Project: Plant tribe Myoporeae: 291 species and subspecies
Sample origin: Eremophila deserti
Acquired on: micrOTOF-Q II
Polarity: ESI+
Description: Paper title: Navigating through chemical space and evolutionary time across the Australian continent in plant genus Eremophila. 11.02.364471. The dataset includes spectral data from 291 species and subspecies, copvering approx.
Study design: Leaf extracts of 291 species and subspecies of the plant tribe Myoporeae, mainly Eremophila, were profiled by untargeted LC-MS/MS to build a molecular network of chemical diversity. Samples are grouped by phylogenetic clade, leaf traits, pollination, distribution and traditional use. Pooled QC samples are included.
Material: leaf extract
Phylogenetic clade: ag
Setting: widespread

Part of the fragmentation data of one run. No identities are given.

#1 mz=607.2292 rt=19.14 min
547.2321 100

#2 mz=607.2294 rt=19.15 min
478.2201 100

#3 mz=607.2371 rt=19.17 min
547.2168 100
553.3328 85

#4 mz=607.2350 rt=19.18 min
525.3338 100
580.3275 74

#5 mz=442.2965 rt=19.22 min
69.0709 12
79.0544 12
81.0699 11
83.0889 5
93.0709 39
94.0791 8
107.0854 71
108.0906 6
125.1336 23
135.1174 100
136.1183 9
137.1312 5
151.1007 7
153.1252 8
171.1430 20
185.1530 5
213.1521 17
219.2247 4
231.1713 7
243.1345 4

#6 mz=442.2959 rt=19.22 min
69.0685 9
79.0528 5
83.0891 9
91.0567 10
93.0715 67
94.0753 7
105.0674 6
107.0851 71
107.1293 7
108.0883 12
109.1003 5
125.1319 61
126.1370 11
135.1165 100
136.1192 16
153.1413 6
171.1385 14
185.1585 5
213.1484 22
231.1562 10
232.1576 6

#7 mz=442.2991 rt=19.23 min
69.0704 14
77.0364 7
79.0546 6
83.0862 19
91.0521 7
93.0710 51
95.0947 5
107.0861 70
108.0862 14
125.1328 71
135.1174 100
136.1250 21
171.1386 11
213.1485 27
231.1582 9

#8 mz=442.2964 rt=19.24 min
69.0708 13
79.0536 15
83.0864 12
93.0700 50
107.0868 51
108.0945 4
121.1009 5
125.1342 28
135.1196 100
136.1187 8
137.1349 4
151.1115 5
153.1273 6
171.1370 20
185.1519 4
213.1493 12
231.1596 8
341.0575 5

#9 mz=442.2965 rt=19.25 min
69.0695 17
79.0552 12
81.0674 10
83.0845 11
93.0702 79
107.0861 73
108.0888 12
125.1324 48
126.1378 10
135.1178 100
136.1217 14
153.1288 7
171.1385 17
185.1546 5
213.1475 26
231.1559 11
291.1872 6

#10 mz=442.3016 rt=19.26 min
69.0671 20
79.0596 8
81.0757 5
83.0833 10
91.0549 7
93.0705 63
107.0870 68
125.1322 48
126.1371 6
135.1169 100
136.1214 6
151.1127 6
171.1408 16
172.1418 6
195.1309 6
213.1438 14
231.1593 9
232.1734 5

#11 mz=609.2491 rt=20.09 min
560.2164 30
591.2468 100

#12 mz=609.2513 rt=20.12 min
137.1511 40
153.1575 45
577.2721 53
591.2510 100
592.2628 57
